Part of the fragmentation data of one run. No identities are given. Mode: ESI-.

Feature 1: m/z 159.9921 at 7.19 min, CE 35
59.0135[100%] 60.0169[32%] 61.9880[7%] 61.0178[6%]

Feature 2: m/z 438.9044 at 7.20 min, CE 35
59.0135[100%] 142.9748[93%] 156.9904[66%] 141.0165[14%] 144.9729[9%] 158.9886[9%] 114.9798[4%] 278.9294[4%] 157.9937[2%]

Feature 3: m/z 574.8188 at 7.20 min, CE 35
59.0135[100%] 156.9906[66%] 142.9747[50%] 280.8871[31%] 294.9033[30%] 141.0163[29%] 378.8633[21%] 278.9291[21%] 334.8957[18%] 460.6521[12%] 378.9041[12%] 150.0033[11%] 396.7111[11%] 50.9863[10%]

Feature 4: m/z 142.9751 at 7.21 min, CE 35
59.0135[100%]

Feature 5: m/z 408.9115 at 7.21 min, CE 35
59.0135[100%] 156.9904[63%]

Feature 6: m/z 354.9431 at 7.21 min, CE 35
59.0135[100%] 156.9904[32%] 158.9885[6%] 114.9799[6%] 60.9928[2%]

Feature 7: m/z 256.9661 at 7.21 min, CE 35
59.0135[100%] 158.9886[3%] 61.0178[3%] 156.9904[3%]

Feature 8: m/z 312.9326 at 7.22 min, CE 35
59.0135[100%] 116.9720[26%] 253.2170[14%] 156.9901[10%] 156.8173[5%] 248.2976[4%] 75.0654[4%] 75.9645[4%] 110.8444[3%]

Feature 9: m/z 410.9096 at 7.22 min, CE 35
59.0135[100%] 156.9903[54%] 116.9721[46%] 141.0165[16%] 158.9884[13%] 99.1265[10%] 367.2675[10%] 177.8886[10%] 294.7057[8%] 185.9526[8%] 236.2550[8%]

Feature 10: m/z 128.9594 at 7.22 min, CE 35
59.0134[100%] 60.0168[77%] 57.0343[71%] 58.0244[62%]

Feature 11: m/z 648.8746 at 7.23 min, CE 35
156.9904[100%] 59.0135[74%] 392.8804[20%] 294.9014[16%] 352.8600[11%] 164.0866[10%] 166.0058[10%] 71.0783[10%] 120.8892[9%] 575.4808[9%] 252.0212[9%] 192.9597[9%] 65.9978[8%]

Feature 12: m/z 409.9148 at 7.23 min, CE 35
59.0136[100%] 79.9871[26%] 156.9903[24%] 406.7814[23%] 115.8708[23%] 149.9906[21%] 152.0966[20%]

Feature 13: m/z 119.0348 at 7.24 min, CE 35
59.0135[100%]

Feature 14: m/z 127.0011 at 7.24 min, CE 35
59.0135[100%]

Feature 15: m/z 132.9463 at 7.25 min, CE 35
59.0134[100%] 71.0133[41%] 79.2212[33%] 88.8061[28%] 92.1501[27%] 113.7273[26%] 81.2674[24%]

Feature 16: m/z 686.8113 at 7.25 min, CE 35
141.0163[100%] 59.0135[88%] 569.4744[38%] 293.1019[36%] 293.7578[34%] 236.9880[34%]

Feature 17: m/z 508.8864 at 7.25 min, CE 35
246.9809[100%] 141.0165[94%] 328.9839[66%] 59.0135[35%] 164.9776[4%] 263.0120[4%] 223.0198[4%] 188.8710[3%] 305.0230[3%] 345.0163[3%] 115.1167[3%] 401.1917[3%] 410.9867[2%] 80.9654[2%] 492.2314[2%] 417.9254[2%] 431.8209[2%] 421.1054[2%]

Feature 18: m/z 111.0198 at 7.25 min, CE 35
111.0197[100%] 92.1850[21%] 66.2762[20%] 59.3347[18%] 68.1108[17%]

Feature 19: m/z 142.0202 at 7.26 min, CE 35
59.0135[100%] 60.0169[21%]

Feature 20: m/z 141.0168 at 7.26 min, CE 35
59.0135[100%]

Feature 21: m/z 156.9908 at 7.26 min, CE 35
59.0135[100%]

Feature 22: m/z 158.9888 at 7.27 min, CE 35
59.0135[100%] 61.0178[6%] 60.0169[3%]

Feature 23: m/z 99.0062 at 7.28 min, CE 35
59.0135[100%]

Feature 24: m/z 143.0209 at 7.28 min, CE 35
59.0135[100%] 61.0178[29%] 60.0169[16%] 99.0060[6%] 60.9928[3%]

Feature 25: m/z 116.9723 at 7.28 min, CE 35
59.0135[100%] 52.6286[6%] 96.5978[6%] 55.7826[6%] 58.1446[6%] 77.3453[6%] 94.7475[5%] 89.2797[5%]

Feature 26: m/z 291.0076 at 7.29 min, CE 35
59.0135[100%] 127.0009[71%] 141.0165[36%]

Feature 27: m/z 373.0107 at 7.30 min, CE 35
127.0009[100%] 141.0165[78%] 59.0135[67%] 209.0040[5%]

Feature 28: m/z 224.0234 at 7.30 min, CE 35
59.0135[100%] 60.0169[35%] 142.0199[13%] 141.0165[10%]

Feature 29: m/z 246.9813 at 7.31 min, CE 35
59.0135[100%] 141.0165[30%] 96.9691[5%] 78.9584[3%] 149.9811[3%] 175.0756[2%]

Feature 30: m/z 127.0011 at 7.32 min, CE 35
59.0135[100%]

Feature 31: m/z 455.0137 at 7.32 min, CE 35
127.0009[100%] 141.0165[100%] 59.0135[51%] 209.0039[12%] 223.0196[8%] 291.0070[7%] 305.0227[2%]

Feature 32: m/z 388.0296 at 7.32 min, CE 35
141.0165[100%] 59.0135[71%] 142.0198[36%] 60.0168[11%] 223.0196[3%] 143.0206[3%] 127.0009[2%] 224.0231[2%]

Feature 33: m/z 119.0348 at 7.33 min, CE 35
59.0135[100%]

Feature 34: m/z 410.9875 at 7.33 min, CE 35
246.9808[100%] 141.0165[67%] 59.0135[45%] 328.9838[14%] 164.9778[4%] 182.9882[3%]

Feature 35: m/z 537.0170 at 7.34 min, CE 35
141.0165[100%] 127.0008[76%] 59.0135[29%] 291.0070[21%] 209.0040[16%] 223.0196[14%] 305.0226[12%] 373.0097[3%]

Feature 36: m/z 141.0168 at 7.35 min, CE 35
59.0135[100%]

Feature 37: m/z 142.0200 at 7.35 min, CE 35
59.0135[100%] 60.0169[22%]

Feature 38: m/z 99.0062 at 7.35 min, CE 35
59.0135[100%]

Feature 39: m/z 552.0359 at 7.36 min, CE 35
141.0165[100%] 59.0135[27%] 142.0199[23%] 223.0197[14%] 305.0227[11%] 246.9809[8%] 306.0262[8%] 328.9838[7%] 224.0230[6%] 60.0169[3%] 410.9870[2%]

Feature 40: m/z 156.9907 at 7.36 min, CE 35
59.0135[100%]

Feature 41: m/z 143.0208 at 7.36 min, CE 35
59.0135[100%] 61.0178[37%] 60.0169[21%] 99.0060[5%] 60.9928[3%]

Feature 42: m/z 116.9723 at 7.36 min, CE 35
59.0135[100%] 73.0290[13%] 57.9142[7%] 88.1252[6%]

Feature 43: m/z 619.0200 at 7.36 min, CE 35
141.0165[100%] 127.0009[62%] 59.0135[25%] 291.0070[24%] 305.0227[17%] 209.0039[13%] 223.0197[13%] 373.0100[8%] 387.0254[4%]

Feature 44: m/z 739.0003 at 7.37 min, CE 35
246.9808[100%] 328.9837[69%] 410.9867[61%] 141.0165[49%] 59.0135[15%] 492.9900[11%] 352.9448[5%] 270.9421[5%] 434.9479[4%] 574.9927[2%] 164.9776[2%]

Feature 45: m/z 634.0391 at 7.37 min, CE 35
141.0165[100%] 59.0135[28%] 142.0199[21%] 305.0227[17%] 223.0197[13%] 306.0261[10%] 246.9809[9%] 328.9839[7%] 224.0231[5%] 387.0258[5%] 388.0294[4%] 410.9871[4%] 60.0168[2%]

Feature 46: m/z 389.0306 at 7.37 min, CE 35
141.0165[100%] 59.0135[75%] 143.0206[23%] 142.0199[15%] 127.0009[9%] 61.0178[8%] 60.0169[6%] 223.0197[2%] 99.0062[2%]

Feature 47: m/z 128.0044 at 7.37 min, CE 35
59.0135[100%] 60.0169[20%]

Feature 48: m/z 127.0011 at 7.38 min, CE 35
59.0135[100%]

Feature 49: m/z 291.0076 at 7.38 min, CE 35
59.0135[100%] 127.0009[72%] 141.0165[35%]

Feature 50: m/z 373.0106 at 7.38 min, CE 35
127.0009[100%] 141.0165[75%] 59.0135[62%] 209.0040[5%]

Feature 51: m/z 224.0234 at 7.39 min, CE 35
59.0135[100%] 60.0169[33%] 142.0199[11%] 141.0165[10%]

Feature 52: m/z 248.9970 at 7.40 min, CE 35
59.0135[100%] 127.0009[49%] 141.0164[12%] 166.9833[5%] 148.9726[4%] 84.9903[3%] 99.0059[3%]

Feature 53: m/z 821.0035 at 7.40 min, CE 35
246.9809[100%] 328.9839[72%] 410.9869[67%] 141.0165[41%] 492.9900[20%] 59.0135[12%] 574.9928[10%] 352.9452[5%] 434.9477[4%] 270.9419[3%] 164.9779[2%]

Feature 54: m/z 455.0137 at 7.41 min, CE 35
141.0165[100%] 127.0009[96%] 59.0135[47%] 209.0040[13%] 223.0196[8%] 291.0071[6%] 305.0227[2%]

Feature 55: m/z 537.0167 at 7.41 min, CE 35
141.0165[100%] 127.0009[75%] 59.0135[29%] 291.0070[20%] 209.0040[15%] 223.0197[13%] 305.0227[11%] 373.0097[2%]

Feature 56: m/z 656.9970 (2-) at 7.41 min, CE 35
246.9809[100%] 328.9839[76%] 410.9869[68%] 141.0165[40%] 352.9450[13%] 434.9480[12%] 492.9901[9%] 59.0135[8%] 270.9423[5%] 516.9510[4%] 598.9544[4%] 680.9568[2%]

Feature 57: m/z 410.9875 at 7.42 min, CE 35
246.9808[100%] 141.0165[65%] 59.0135[41%] 328.9838[15%] 164.9776[4%] 182.9878[2%] 247.9842[2%]

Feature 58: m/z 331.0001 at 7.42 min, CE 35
127.0009[100%] 59.0135[63%] 141.0165[57%] 99.0060[7%] 84.9903[3%] 166.9928[2%] 166.9833[2%]

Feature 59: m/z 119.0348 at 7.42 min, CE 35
59.0135[100%]

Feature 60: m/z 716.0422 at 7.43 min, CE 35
141.0165[100%] 305.0227[27%] 59.0135[22%] 142.0199[18%] 223.0196[17%] 306.0261[13%] 387.0257[11%] 388.0291[8%] 224.0231[6%] 246.9809[4%] 410.9868[3%] 328.9840[3%]

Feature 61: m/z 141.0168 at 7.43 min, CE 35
59.0135[100%]

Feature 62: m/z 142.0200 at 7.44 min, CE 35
59.0135[100%] 60.0169[21%]

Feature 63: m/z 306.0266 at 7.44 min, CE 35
59.0135[100%] 141.0165[48%] 142.0199[28%] 60.0169[21%]

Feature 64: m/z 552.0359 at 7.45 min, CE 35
141.0165[100%] 59.0135[28%] 142.0199[24%] 223.0196[14%] 305.0227[11%] 306.0261[8%] 246.9809[8%] 328.9838[6%] 224.0230[6%] 60.0169[3%] 410.9871[2%]

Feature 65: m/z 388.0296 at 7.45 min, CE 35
141.0166[100%] 59.0135[73%] 142.0199[36%] 60.0169[11%] 143.0206[3%] 223.0197[3%]

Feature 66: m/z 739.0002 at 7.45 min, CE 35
246.9809[100%] 328.9839[66%] 410.9868[64%] 141.0165[49%] 59.0135[17%] 492.9898[10%] 352.9450[6%] 270.9421[5%] 434.9478[4%] 164.9778[2%] 574.9943[2%]

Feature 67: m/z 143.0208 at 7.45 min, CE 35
59.0135[100%] 61.0178[38%] 60.0169[22%] 99.0060[5%] 60.9928[3%]

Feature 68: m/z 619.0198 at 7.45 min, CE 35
141.0165[100%] 127.0009[61%] 59.0135[27%] 291.0070[24%] 305.0227[18%] 223.0197[14%] 209.0040[12%] 373.0100[8%] 387.0258[5%]

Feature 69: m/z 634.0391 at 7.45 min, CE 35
141.0165[100%] 59.0135[26%] 142.0198[21%] 305.0227[19%] 223.0197[15%] 306.0261[12%] 246.9809[8%] 328.9839[6%] 224.0231[6%] 387.0256[4%] 388.0291[4%] 410.9872[4%] 60.0169[2%]

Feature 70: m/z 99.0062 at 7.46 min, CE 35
59.0135[100%]

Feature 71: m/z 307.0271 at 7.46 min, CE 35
59.0135[100%] 141.0165[46%] 143.0207[21%] 61.0178[20%] 60.0168[10%] 142.0199[9%] 127.0008[9%]

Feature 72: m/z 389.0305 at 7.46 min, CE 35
141.0165[100%] 59.0135[76%] 143.0207[26%] 142.0198[17%] 127.0009[14%] 61.0178[8%] 60.0169[6%] 223.0198[3%]

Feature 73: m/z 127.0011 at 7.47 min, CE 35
59.0135[100%]

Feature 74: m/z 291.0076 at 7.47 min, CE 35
59.0135[100%] 127.0009[72%] 141.0165[35%]

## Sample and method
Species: Vibrio cholerae
Acquired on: Thermo Fusion Orbitrap
Study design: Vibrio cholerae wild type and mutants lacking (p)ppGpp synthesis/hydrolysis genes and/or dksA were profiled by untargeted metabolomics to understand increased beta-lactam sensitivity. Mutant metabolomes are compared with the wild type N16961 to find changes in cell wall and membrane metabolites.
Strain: N16961 background
Material: bacterial cells
Method: hilic neg
Sample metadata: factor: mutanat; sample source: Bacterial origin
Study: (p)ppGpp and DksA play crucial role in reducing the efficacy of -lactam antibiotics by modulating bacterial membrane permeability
